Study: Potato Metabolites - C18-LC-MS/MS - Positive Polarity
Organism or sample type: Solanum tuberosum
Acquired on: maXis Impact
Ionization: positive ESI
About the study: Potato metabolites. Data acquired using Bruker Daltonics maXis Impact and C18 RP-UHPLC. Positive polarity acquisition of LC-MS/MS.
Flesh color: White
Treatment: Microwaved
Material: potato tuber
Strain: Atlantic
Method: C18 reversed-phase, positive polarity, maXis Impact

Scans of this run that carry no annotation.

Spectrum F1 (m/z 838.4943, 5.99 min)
120.080:1,
128.097:1,
129.102:1,
163.062:1,
175.112:1,
183.150:1,
185.163:1,
200.135:1,
217.134:1,
233.154:1,
246.131:1,
285.165:1,
297.184:1,
315.194:1,
322.120:1,
323.234:1,
371.713:1,
399.449:1,
775.737:1,
835.935:1,
836.287:1,
838.494:100

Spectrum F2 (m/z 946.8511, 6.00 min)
86.102:19,
115.086:29,
129.101:25,
157.100:21,
163.060:29,
169.131:37,
172.119:18,
197.124:18,
224.134:18,
233.159:22,
310.211:18,
383.329:24,
384.335:20,
401.341:21,
639.855:22,
822.974:21,
836.459:38,
906.762:20,
929.766:21,
941.170:19,
943.542:19,
946.848:100

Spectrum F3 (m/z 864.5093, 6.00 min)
84.048:1,
87.057:1,
107.045:1,
116.072:1,
130.104:1,
136.075:1,
138.060:1,
142.126:1,
169.138:1,
173.133:1,
186.124:2,
189.126:1,
197.128:1,
199.148:1,
203.103:1,
233.153:1,
315.194:2,
371.152:1,
383.331:2,
528.343:1,
862.482:2,
864.508:100

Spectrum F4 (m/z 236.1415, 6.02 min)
86.062:7,
87.058:4,
96.023:2,
107.087:5,
109.100:4,
112.115:2,
123.039:2,
123.121:2,
124.112:9,
125.099:2,
134.107:2,
136.053:34,
137.056:6,
138.050:11,
142.123:100,
143.126:8,
144.016:2,
144.118:2,
148.087:2,
167.003:2,
183.040:2,
236.142:3

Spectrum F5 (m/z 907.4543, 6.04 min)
159.077:23,
200.103:30,
260.196:32,
261.090:28,
301.113:26,
375.134:25,
487.321:35,
530.234:27,
539.240:24,
574.755:26,
631.777:45,
632.278:28,
673.387:100,
674.391:41,
697.294:33,
697.800:29,
761.818:34,
762.320:38,
772.457:54,
818.859:24,
861.395:28,
900.512:60

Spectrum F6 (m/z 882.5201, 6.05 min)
84.079:1,
129.100:1,
131.087:1,
143.113:1,
152.059:1,
163.060:1,
169.124:1,
175.092:1,
183.129:1,
183.152:1,
189.123:1,
218.148:2,
219.155:1,
253.191:1,
277.003:1,
699.843:1,
774.148:1,
866.504:1,
867.498:1,
879.456:2,
880.500:2,
882.518:100

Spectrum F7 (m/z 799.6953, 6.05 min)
101.071:24,
136.076:21,
145.046:20,
185.164:65,
189.123:25,
199.108:47,
211.144:21,
213.088:22,
213.160:100,
214.163:19,
227.102:59,
228.100:28,
228.140:19,
251.099:22,
326.166:26,
327.174:19,
607.571:20,
705.429:19,
718.137:22,
718.372:28,
746.656:21,
746.937:21

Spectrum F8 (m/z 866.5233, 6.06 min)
116.069:4,
127.036:1,
129.101:4,
136.076:2,
143.118:1,
187.145:1,
215.139:1,
252.134:5,
270.148:1,
271.241:1,
338.205:1,
396.262:1,
514.321:2,
515.334:2,
528.293:1,
627.363:1,
643.527:1,
772.443:1,
793.694:1,
831.369:1,
864.503:3,
866.524:100

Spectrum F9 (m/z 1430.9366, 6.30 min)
116.070:14,
129.097:12,
143.120:16,
187.143:21,
217.132:29,
245.128:24,
263.137:21,
272.163:13,
332.163:14,
360.190:18,
1274.194:12,
1315.469:14,
1383.310:12,
1386.897:13,
1392.633:29,
1392.909:26,
1393.240:15,
1393.563:13,
1421.944:12,
1425.586:17,
1425.903:17,
1430.945:100

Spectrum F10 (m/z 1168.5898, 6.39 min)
117.102:34,
228.134:62,
260.200:31,
299.173:26,
357.176:41,
373.284:27,
487.320:39,
542.259:28,
673.385:100,
674.389:34,
756.389:28,
772.452:35,
773.450:34,
900.517:89,
901.517:49,
952.450:33,
999.578:49,
1000.582:37,
1112.667:50,
1113.687:26,
1140.518:43,
1168.592:30

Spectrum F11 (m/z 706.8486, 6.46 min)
86.098:24,
118.086:32,
120.079:50,
165.103:36,
215.101:25,
216.095:21,
226.084:24,
229.118:90,
230.122:20,
241.081:30,
244.094:100,
259.108:29,
276.135:46,
277.134:23,
326.171:71,
328.182:24,
341.106:19,
357.174:42,
358.137:38,
405.169:24,
425.236:24,
522.256:34

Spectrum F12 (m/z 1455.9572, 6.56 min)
116.071:54,
120.079:23,
136.075:25,
143.116:21,
171.111:22,
187.143:38,
197.133:20,
229.153:64,
272.159:23,
1362.937:21,
1411.595:24,
1415.262:22,
1417.272:31,
1418.288:34,
1418.621:20,
1420.778:22,
1421.628:41,
1430.545:20,
1450.701:46,
1451.279:26,
1452.364:22,
1455.972:100

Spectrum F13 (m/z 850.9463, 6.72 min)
85.037:34,
101.073:36,
101.110:28,
104.059:33,
116.075:58,
120.083:57,
136.075:27,
143.113:28,
176.110:26,
229.120:100,
269.124:27,
276.130:32,
326.167:27,
357.174:48,
358.131:32,
375.186:28,
389.214:35,
481.798:31,
602.743:26,
617.316:26,
773.042:26,
784.456:26

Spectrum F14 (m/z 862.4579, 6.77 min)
86.100:6,
116.073:5,
120.080:9,
124.034:7,
136.080:5,
141.071:6,
146.056:5,
157.136:5,
176.112:5,
187.143:11,
204.094:6,
227.152:6,
253.123:5,
284.145:5,
342.222:5,
441.203:5,
671.913:5,
759.809:5,
829.503:6,
859.618:6,
860.162:6,
862.456:100

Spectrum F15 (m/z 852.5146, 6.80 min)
116.070:27,
120.077:11,
126.052:11,
129.102:13,
147.067:20,
171.112:10,
179.077:10,
187.141:13,
219.110:11,
237.134:10,
276.105:11,
371.905:12,
376.274:13,
483.401:11,
483.825:11,
676.932:10,
703.900:11,
721.176:11,
839.837:13,
848.138:13,
850.512:11,
852.506:100

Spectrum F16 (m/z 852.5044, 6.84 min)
116.071:17,
120.077:13,
136.078:16,
138.061:14,
185.101:14,
201.111:17,
204.089:19,
205.096:11,
221.166:11,
263.151:11,
308.188:13,
380.893:11,
380.963:11,
440.206:12,
561.131:11,
606.895:11,
676.058:10,
679.345:12,
763.751:11,
818.772:11,
850.472:12,
852.506:100

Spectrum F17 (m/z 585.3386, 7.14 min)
115.043:12,
121.088:11,
123.116:51,
137.081:13,
140.115:11,
145.054:19,
167.026:11,
202.105:97,
206.125:10,
216.123:13,
255.157:14,
284.187:12,
304.944:11,
324.216:72,
325.226:24,
325.878:11,
331.188:14,
332.201:15,
371.217:100,
372.217:31,
541.042:11,
585.342:72

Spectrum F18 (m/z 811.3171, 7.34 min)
111.059:3,
122.068:3,
170.096:3,
194.155:3,
237.076:3,
254.149:3,
256.147:3,
322.177:3,
359.016:4,
409.163:23,
410.164:8,
425.137:100,
426.142:21,
427.138:8,
428.126:4,
428.301:3,
479.736:3,
624.036:3,
646.886:3,
750.957:3,
777.605:3,
792.115:3

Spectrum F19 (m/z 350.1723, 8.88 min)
97.069:9,
102.946:9,
107.088:11,
108.085:8,
112.109:9,
115.038:10,
123.112:10,
124.111:88,
125.114:9,
136.052:100,
137.056:8,
138.050:28,
148.093:13,
163.065:7,
164.064:12,
209.939:8,
217.016:12,
239.990:8,
240.125:8,
244.944:11,
259.019:8,
348.189:11

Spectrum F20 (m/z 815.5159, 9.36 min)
109.104:9,
175.101:11,
203.054:8,
231.110:11,
247.205:8,
319.879:11,
339.422:9,
483.865:9,
525.140:8,
608.071:11,
629.555:9,
630.549:8,
638.759:10,
640.972:9,
644.355:9,
676.012:10,
686.698:12,
708.349:9,
736.878:11,
765.421:13,
778.769:9,
815.515:100

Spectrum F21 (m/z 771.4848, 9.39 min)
115.963:6,
133.082:7,
179.080:6,
243.117:6,
274.894:7,
287.149:6,
317.901:6,
319.090:6,
335.903:6,
346.980:7,
391.029:6,
429.925:6,
447.844:6,
504.135:10,
515.917:6,
530.141:9,
541.865:6,
548.901:9,
584.125:6,
651.501:6,
683.050:6,
771.483:100

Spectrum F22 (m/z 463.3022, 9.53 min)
111.090:9,
127.039:6,
157.055:6,
163.036:6,
163.072:6,
171.067:8,
181.938:5,
187.091:5,
199.092:11,
216.015:5,
223.877:6,
225.044:5,
231.909:6,
267.982:5,
276.862:7,
323.946:6,
329.917:6,
337.165:12,
341.226:6,
377.200:10,
378.197:8,
463.301:100

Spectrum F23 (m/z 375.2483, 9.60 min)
98.994:17,
102.040:15,
104.081:12,
128.052:11,
130.048:10,
135.974:9,
190.905:11,
197.094:9,
210.173:12,
213.925:13,
242.965:9,
255.947:9,
260.124:12,
277.176:9,
287.011:11,
287.951:9,
292.127:11,
294.060:10,
315.174:9,
331.213:9,
339.041:11,
375.249:100

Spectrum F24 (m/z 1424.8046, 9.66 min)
97.100:9,
162.079:15,
163.062:9,
184.088:9,
237.100:11,
261.041:19,
262.065:9,
289.113:8,
429.847:9,
575.745:10,
598.142:11,
599.140:10,
600.169:9,
664.622:100,
665.183:15,
665.627:22,
666.621:11,
760.182:15,
1261.768:22,
1262.739:9,
1263.792:9,
1424.811:10

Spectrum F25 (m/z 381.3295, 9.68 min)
95.007:9,
111.033:12,
111.063:7,
113.017:12,
113.077:7,
114.956:8,
121.025:8,
124.997:8,
127.033:18,
129.048:21,
131.026:7,
131.048:8,
145.042:11,
149.054:7,
188.091:7,
254.934:8,
274.976:7,
293.828:7,
363.319:24,
365.299:9,
365.385:7,
381.330:100

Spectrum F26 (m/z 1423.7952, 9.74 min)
85.026:13,
160.107:10,
198.977:11,
204.089:14,
260.811:12,
280.262:17,
298.287:10,
384.389:11,
450.840:9,
595.040:9,
598.139:27,
599.144:13,
626.233:11,
664.619:100,
665.621:39,
682.660:9,
760.182:10,
826.670:9,
1158.264:10,
1261.755:14,
1268.266:10,
1423.801:29

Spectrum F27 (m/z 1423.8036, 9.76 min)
145.061:11,
162.076:13,
261.038:19,
263.260:9,
268.021:8,
280.263:9,
295.108:9,
437.064:9,
598.140:29,
599.137:16,
664.622:100,
665.625:31,
665.721:12,
760.197:17,
761.183:8,
802.191:9,
923.966:8,
1261.740:18,
1262.764:19,
1263.753:11,
1322.226:8,
1423.807:17

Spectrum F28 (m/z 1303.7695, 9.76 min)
138.054:14,
144.066:14,
144.090:17,
145.050:12,
162.081:13,
204.120:13,
296.116:13,
482.077:14,
640.160:15,
646.609:12,
654.595:12,
664.623:100,
664.736:14,
665.630:78,
666.634:35,
666.753:11,
764.667:15,
825.733:12,
841.647:12,
944.410:11,
1021.889:13,
1072.876:12

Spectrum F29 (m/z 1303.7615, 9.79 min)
121.062:8,
126.057:8,
145.049:10,
165.066:11,
204.084:15,
365.105:8,
366.126:9,
383.042:8,
393.132:9,
523.478:8,
608.915:8,
663.539:8,
664.623:100,
665.625:42,
666.627:22,
690.194:8,
834.877:8,
848.896:9,
913.895:8,
992.285:9,
1084.468:8,
1113.662:8

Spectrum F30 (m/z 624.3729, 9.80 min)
331.953:2,
332.935:2,
393.970:5,
413.977:2,
455.985:3,
475.994:7,
477.989:6,
540.005:15,
541.008:2,
558.017:5,
622.028:100

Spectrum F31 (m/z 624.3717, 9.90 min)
247.930:2,
269.941:3,
331.952:3,
353.951:3,
393.971:4,
413.975:4,
415.974:3,
455.986:3,
475.995:4,
477.988:6,
540.006:18,
541.009:3,
558.016:7,
622.029:100

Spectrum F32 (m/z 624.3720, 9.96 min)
290.927:2,
291.937:2,
331.954:3,
393.970:3,
413.977:3,
415.971:2,
455.988:4,
475.996:4,
477.986:6,
540.006:19,
541.000:3,
558.011:6,
622.029:100

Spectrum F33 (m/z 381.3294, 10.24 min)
111.039:41,
112.040:8,
113.018:8,
113.035:10,
114.020:10,
124.089:9,
127.035:7,
129.049:24,
131.025:7,
132.946:7,
142.026:7,
145.045:28,
146.054:9,
191.106:8,
199.112:8,
303.228:9,
347.287:14,
363.318:25,
364.316:11,
365.300:13,
366.297:9,
381.329:100

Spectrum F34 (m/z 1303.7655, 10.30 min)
144.067:8,
168.066:10,
171.012:7,
204.088:26,
205.096:6,
280.259:10,
293.219:6,
298.268:7,
437.075:6,
599.185:5,
656.331:6,
664.621:100,
664.708:9,
665.624:55,
666.625:15,
669.668:6,
685.532:6,
868.467:7,
924.641:5,
1008.940:5,
1027.173:5,
1100.687:6

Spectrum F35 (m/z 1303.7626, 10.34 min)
104.069:6,
125.132:5,
126.057:10,
133.052:6,
139.058:6,
144.069:6,
156.953:5,
163.059:5,
168.067:6,
169.070:6,
186.076:12,
202.960:5,
204.086:21,
298.277:5,
439.185:5,
578.349:6,
664.625:100,
665.627:47,
666.623:21,
843.524:5,
1099.660:6,
1104.809:6

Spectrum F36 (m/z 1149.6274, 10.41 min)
102.070:3,
103.059:3,
162.075:15,
163.078:4,
261.037:24,
262.254:3,
280.265:8,
281.276:3,
298.274:4,
338.106:5,
437.071:3,
534.472:3,
535.483:3,
552.497:100,
552.661:3,
553.501:42,
554.504:6,
598.134:18,
599.135:7,
600.152:5,
855.089:3,
1149.632:19

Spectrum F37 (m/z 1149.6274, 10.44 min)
121.099:4,
162.076:17,
163.083:6,
261.034:24,
280.268:3,
298.274:12,
385.385:3,
437.064:4,
552.498:100,
553.505:35,
554.503:7,
555.506:3,
557.246:4,
558.041:4,
585.837:3,
598.138:19,
599.129:7,
664.631:4,
760.188:4,
970.559:3,
1078.988:3,
1149.645:10

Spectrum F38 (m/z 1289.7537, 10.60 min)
82.948:8,
97.028:13,
126.063:10,
144.069:9,
145.075:9,
162.108:10,
204.093:15,
272.968:11,
273.054:8,
298.279:11,
324.149:10,
370.372:11,
650.607:100,
651.608:63,
652.623:20,
653.607:11,
665.627:12,
680.651:8,
831.868:8,
948.257:8,
1086.727:8,
1230.609:8

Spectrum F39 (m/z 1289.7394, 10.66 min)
126.054:11,
138.051:9,
144.069:9,
147.108:11,
204.084:31,
226.078:8,
298.274:11,
366.103:8,
611.189:8,
633.598:8,
641.038:9,
646.673:8,
650.606:100,
650.720:9,
651.614:44,
651.775:9,
652.616:32,
673.337:12,
854.909:13,
890.034:9,
916.801:9,
964.250:10

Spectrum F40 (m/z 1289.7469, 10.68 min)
110.099:16,
126.058:11,
144.067:9,
149.005:11,
168.066:12,
186.077:17,
204.085:51,
205.087:12,
207.011:9,
261.032:12,
298.269:10,
486.212:9,
534.487:12,
559.601:9,
590.534:9,
650.607:100,
651.616:50,
652.619:22,
655.222:9,
698.603:10,
1122.732:11,
1199.788:10

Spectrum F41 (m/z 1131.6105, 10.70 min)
147.118:9,
162.075:47,
162.116:10,
261.035:51,
261.094:9,
262.253:36,
263.258:16,
437.068:8,
487.480:8,
516.474:63,
517.477:22,
534.485:100,
535.493:40,
536.487:11,
554.551:10,
598.140:30,
599.138:9,
614.230:8,
776.502:17,
855.007:8,
952.530:10,
1131.610:11

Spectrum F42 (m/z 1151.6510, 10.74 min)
147.116:10,
162.076:24,
283.013:8,
367.177:8,
459.055:9,
486.188:12,
507.600:9,
549.986:9,
554.516:100,
555.519:19,
556.548:15,
598.126:9,
648.207:9,
736.041:10,
789.498:12,
812.400:11,
829.651:14,
929.872:9,
974.592:9,
1039.854:9,
1052.465:9,
1151.642:18

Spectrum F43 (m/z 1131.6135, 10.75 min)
162.078:23,
261.037:28,
262.042:3,
262.251:34,
263.253:6,
272.259:9,
292.259:5,
338.106:6,
516.477:48,
517.478:19,
518.484:5,
534.486:100,
535.492:52,
536.497:10,
598.136:25,
599.140:8,
600.139:7,
776.514:8,
794.510:4,
952.536:8,
953.540:6,
1131.615:23

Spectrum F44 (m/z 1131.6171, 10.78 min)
162.075:32,
163.076:3,
245.226:4,
261.037:34,
262.039:4,
262.253:41,
263.256:4,
296.259:6,
516.476:74,
517.479:21,
518.485:6,
534.487:100,
535.490:41,
536.490:6,
598.136:24,
599.135:6,
776.501:7,
777.506:5,
952.536:11,
953.535:6,
954.535:3,
1131.619:23

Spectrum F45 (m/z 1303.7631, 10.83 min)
98.061:8,
126.055:14,
138.050:7,
144.072:6,
162.076:6,
168.068:6,
186.077:34,
204.086:24,
205.095:8,
261.039:7,
298.282:10,
380.126:6,
600.154:6,
646.620:10,
647.620:6,
664.622:100,
665.626:47,
666.629:15,
670.456:6,
924.674:7,
1100.672:7,
1130.894:7

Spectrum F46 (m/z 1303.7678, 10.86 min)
138.055:8,
161.130:6,
162.078:11,
186.076:7,
204.086:29,
205.090:7,
280.261:16,
385.166:6,
456.401:6,
480.437:6,
519.808:7,
647.608:7,
654.397:6,
664.622:100,
665.626:49,
666.619:11,
666.648:13,
924.651:6,
953.457:7,
1056.791:8,
1100.720:10,
1109.458:7

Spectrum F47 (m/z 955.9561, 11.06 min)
88.050:5,
128.090:5,
144.071:4,
204.092:4,
258.984:5,
261.039:4,
321.135:4,
324.129:5,
337.022:6,
351.167:4,
393.087:8,
525.178:22,
526.187:10,
527.180:4,
581.240:57,
582.246:25,
636.594:5,
637.305:100,
638.309:35,
639.318:12,
659.285:4,
692.647:5

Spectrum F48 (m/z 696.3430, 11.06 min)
138.056:3,
147.117:3,
337.027:8,
393.088:10,
394.091:2,
469.108:2,
470.118:3,
525.177:15,
525.417:2,
526.188:5,
581.241:55,
582.166:3,
582.244:26,
583.259:3,
584.231:3,
637.303:41,
637.689:2,
638.307:15,
639.314:3,
659.287:100,
660.286:5,
665.780:3

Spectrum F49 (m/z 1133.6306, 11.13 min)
162.078:38,
203.048:9,
261.037:30,
263.138:10,
264.267:36,
266.279:7,
271.197:9,
272.335:7,
518.101:7,
518.490:76,
519.496:22,
520.527:11,
536.502:100,
537.510:33,
598.134:36,
600.135:7,
759.974:7,
778.527:15,
954.550:26,
955.552:11,
956.577:10,
1133.626:28

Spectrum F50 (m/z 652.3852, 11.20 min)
84.101:14,
91.057:13,
98.061:26,
126.053:24,
127.051:13,
138.054:100,
139.059:10,
144.063:52,
168.064:15,
186.073:19,
189.049:13,
204.082:32,
204.120:12,
237.222:11,
247.220:11,
249.238:12,
261.036:19,
262.258:29,
270.912:11,
298.276:52,
389.839:15,
418.922:14

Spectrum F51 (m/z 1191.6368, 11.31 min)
126.053:5,
138.053:7,
186.079:5,
204.088:21,
205.089:4,
262.268:3,
280.258:2,
281.249:2,
298.275:6,
314.276:3,
534.494:3,
552.499:100,
553.500:33,
554.502:12,
556.566:2,
556.773:3,
556.951:3,
643.195:2,
728.533:3,
812.529:4,
887.539:3,
989.554:3

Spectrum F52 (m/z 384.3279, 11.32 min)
79.057:15,
101.047:13,
111.040:11,
123.941:10,
129.919:11,
151.939:9,
166.041:9,
191.133:9,
196.949:11,
203.057:10,
234.161:8,
251.876:12,
280.007:11,
303.124:11,
311.850:10,
339.396:9,
344.363:10,
367.300:9,
381.346:13,
382.210:13,
382.330:21,
384.329:100

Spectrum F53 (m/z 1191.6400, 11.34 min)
126.055:4,
138.058:3,
144.064:2,
168.066:4,
168.090:3,
168.980:2,
169.067:2,
186.075:7,
204.088:15,
205.085:5,
245.237:3,
261.042:2,
280.263:3,
298.271:4,
534.485:3,
552.498:100,
553.502:46,
553.597:2,
554.502:10,
640.141:2,
728.529:2,
812.531:3

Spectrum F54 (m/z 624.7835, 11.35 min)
138.054:2,
287.946:2,
289.944:3,
329.954:3,
331.955:5,
393.971:6,
413.978:4,
455.985:5,
475.993:6,
477.988:5,
478.991:2,
540.006:16,
541.006:5,
558.015:7,
622.029:100,
623.032:22

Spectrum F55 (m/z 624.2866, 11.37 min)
331.955:2,
393.973:4,
413.975:3,
415.976:3,
455.988:3,
457.982:2,
475.994:4,
477.985:6,
540.005:15,
541.008:2,
558.013:6,
622.028:100

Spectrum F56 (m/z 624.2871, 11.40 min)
291.935:2,
331.955:4,
351.958:2,
393.970:5,
413.974:5,
415.971:3,
455.988:4,
457.986:2,
475.990:3,
477.989:7,
540.006:15,
541.008:3,
558.015:7,
622.029:100

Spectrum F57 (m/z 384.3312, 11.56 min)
96.082:11,
117.993:7,
127.034:11,
128.036:9,
129.028:12,
129.048:9,
135.117:9,
140.151:14,
149.044:14,
151.093:8,
162.061:9,
163.110:8,
185.128:8,
191.094:9,
199.000:8,
203.057:8,
218.909:8,
238.099:8,
258.960:9,
285.138:8,
373.967:8,
384.327:100

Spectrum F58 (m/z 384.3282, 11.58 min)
127.068:9,
127.980:16,
136.970:8,
143.030:8,
145.039:9,
175.989:9,
183.907:7,
196.130:8,
199.007:12,
229.927:9,
243.123:11,
243.157:8,
257.897:7,
277.176:9,
285.144:9,
303.823:8,
304.232:7,
309.058:8,
309.807:7,
352.304:10,
382.333:9,
384.327:100

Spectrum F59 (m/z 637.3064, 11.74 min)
105.073:2,
147.116:7,
159.081:3,
213.066:6,
214.068:3,
239.049:5,
243.184:3,
249.910:2,
269.124:3,
271.205:6,
283.114:2,
287.140:2,
369.185:4,
370.185:4,
449.148:24,
449.219:3,
450.154:4,
451.153:4,
525.177:3,
581.245:16,
582.245:6,
637.305:100

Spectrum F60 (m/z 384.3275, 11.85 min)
100.022:7,
110.057:6,
111.038:5,
113.060:10,
130.057:7,
132.045:6,
145.080:6,
163.105:6,
175.111:10,
180.154:6,
192.041:6,
195.977:7,
197.019:6,
208.005:8,
229.987:6,
283.204:6,
328.874:8,
341.237:7,
366.320:6,
368.226:6,
382.334:12,
384.329:100

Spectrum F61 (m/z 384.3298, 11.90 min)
108.955:7,
109.067:7,
109.104:8,
127.046:9,
132.983:9,
136.059:10,
136.117:10,
145.044:7,
145.063:8,
146.037:6,
154.971:7,
160.974:6,
176.982:7,
178.992:11,
196.969:7,
241.029:9,
249.863:7,
344.333:10,
348.300:9,
367.280:7,
382.331:20,
384.331:100

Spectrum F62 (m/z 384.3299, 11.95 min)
111.038:8,
113.075:8,
117.070:10,
117.991:8,
120.082:12,
123.120:13,
132.048:9,
133.049:8,
145.099:6,
151.959:8,
156.953:9,
168.081:11,
181.989:7,
195.009:8,
215.008:6,
225.155:8,
227.884:6,
234.164:8,
237.002:9,
364.310:6,
382.328:11,
384.329:100

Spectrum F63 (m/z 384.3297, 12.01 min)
105.065:5,
109.098:5,
114.035:9,
117.087:9,
127.016:8,
129.051:6,
131.025:5,
132.047:5,
133.047:5,
154.089:6,
215.102:8,
217.890:6,
221.870:6,
269.109:5,
275.920:5,
318.919:5,
323.359:6,
359.159:6,
364.366:5,
365.206:6,
382.344:7,
384.327:100
